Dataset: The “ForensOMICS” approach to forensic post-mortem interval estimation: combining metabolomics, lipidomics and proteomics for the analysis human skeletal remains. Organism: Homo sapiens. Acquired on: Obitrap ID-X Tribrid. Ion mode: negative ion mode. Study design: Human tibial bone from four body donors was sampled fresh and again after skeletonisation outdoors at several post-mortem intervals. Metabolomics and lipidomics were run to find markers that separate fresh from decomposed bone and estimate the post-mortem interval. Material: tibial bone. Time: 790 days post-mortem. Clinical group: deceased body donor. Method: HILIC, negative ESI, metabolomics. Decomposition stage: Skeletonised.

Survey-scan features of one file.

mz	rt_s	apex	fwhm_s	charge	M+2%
778.809	760	2.3e4	6	-	-
660.822	760	2.4e4	21	-	-
488.322	760	2.3e4	24	-	-
1085.907	761	4.9e4	5	1	-
1051.797	761	4.2e4	21	-	-
990.791	761	3.5e4	23	-	-
956.643	761	3.1e4	6	-	-
724.797	761	2.6e4	19	-	-
854.827	761	2.3e4	16	-	-
896.653	762	4.2e4	22	-	-
946.649	762	1.1e5	20	-	-
1092.846	762	5.4e4	19	-	-
1191.922	762	5.1e4	22	-	-
1050.800	762	4.9e4	20	-	-
1109.854	762	2.7e4	22	-	-
703.444	762	2.6e4	24	-	-
1067.808	762	2.5e4	7	-	-
959.719	762	2.5e4	9	-	-
948.649	762	2.4e4	10	-	-
979.758	763	9.8e4	21	-	-
937.700	763	5.0e4	20	-	-
1149.875	763	3.2e4	20	-	-
584.807	764	2.4e4	33	-	-
666.840	764	2.4e4	12	-	-
830.535	764	2.2e4	22	-	-
978.760	765	9.9e4	22	-	-
895.653	765	7.5e4	22	-	-
1094.845	765	3.3e4	22	-	-
1091.844	765	5.9e4	20	-	-
988.696	765	5.0e4	17	1	-
938.700	766	2.5e4	6	-	-
999.833	768	3.2e4	5	1	-
390.873	768	3.0e4	27	-	-
828.752	768	2.3e4	25	-	-
766.781	768	3.7e4	90	-	-
488.887	768	2.6e4	108	-	-
874.702	768	2.3e4	6	-	-
1053.881	769	6.5e4	6	1	-
377.300	769	3.2e4	92	-	-
489.285	770	4.3e4	16	-	-
734.826	779	2.2e4	12	-	-
838.779	779	3.9e4	6	-	-
720.781	780	2.4e4	7	-	-
854.827	780	2.3e4	38	-	-
979.672	781	1.0e5	112	-	-
945.646	782	1.1e5	11	1	37
894.650	782	7.7e4	11	1	38
945.788	782	5.9e4	5	1	-
685.422	782	2.2e4	5	-	-
831.560	782	5.6e4	5	-	-
916.670	782	3.9e4	11	1	-
685.340	782	2.7e4	9	-	-
798.425	782	2.2e4	13	-	-
1005.795	783	4.4e4	17	-	-
874.611	783	4.2e4	29	-	-
1026.689	783	3.3e4	17	-	-
981.759	785	2.4e4	29	-	-
469.911	786	2.3e4	75	-	-
988.696	788	5.9e4	23	-	-
825.584	788	3.7e4	21	-	-
830.535	788	2.5e4	13	-	-
722.406	789	2.3e4	24	-	-
1052.798	790	2.7e4	20	-	-
937.699	791	6.5e4	20	-	-
1093.845	792	5.7e4	19	1	-
502.856	792	3.4e4	9	-	-
936.697	795	8.7e4	28	-	-
1092.846	795	6.7e4	20	-	-
823.616	795	3.6e4	21	-	-
958.716	795	3.2e4	29	1	-
873.700	795	2.8e4	10	-	-
683.504	795	2.2e4	20	-	-
987.693	795	8.6e4	19	-	-
980.675	795	7.9e4	41	1	-
1049.797	795	5.8e4	20	-	-
1067.808	795	2.6e4	19	-	-
913.604	795	2.5e4	17	-	-
1179.848	795	2.3e4	9	1	-
730.812	796	2.9e4	22	-	-
780.564	796	2.4e4	33	1	-
607.324	796	2.3e4	9	-	-
601.376	796	2.2e4	22	-	-
913.678	796	4.5e4	19	1	-
830.752	798	2.4e4	9	-	-
1053.881	798	2.9e4	6	-	-
502.849	798	2.7e4	7	-	-
836.768	798	2.3e4	88	-	-
999.834	799	6.4e4	5	1	31
1069.732	801	3.7e4	9	-	-
502.857	803	3.3e4	6	-	-
573.853	803	2.2e4	14	-	-
758.752	803	2.8e4	30	-	-
923.709	804	6.6e4	48	-	-
982.676	804	2.4e4	13	-	-
612.298	805	2.3e4	21	-	-
1015.816	806	2.9e4	9	-	-
782.828	807	3.4e4	13	-	-
830.752	807	2.9e4	12	-	-
686.832	807	2.5e4	52	-	-
948.742	808	2.3e4	12	-	-
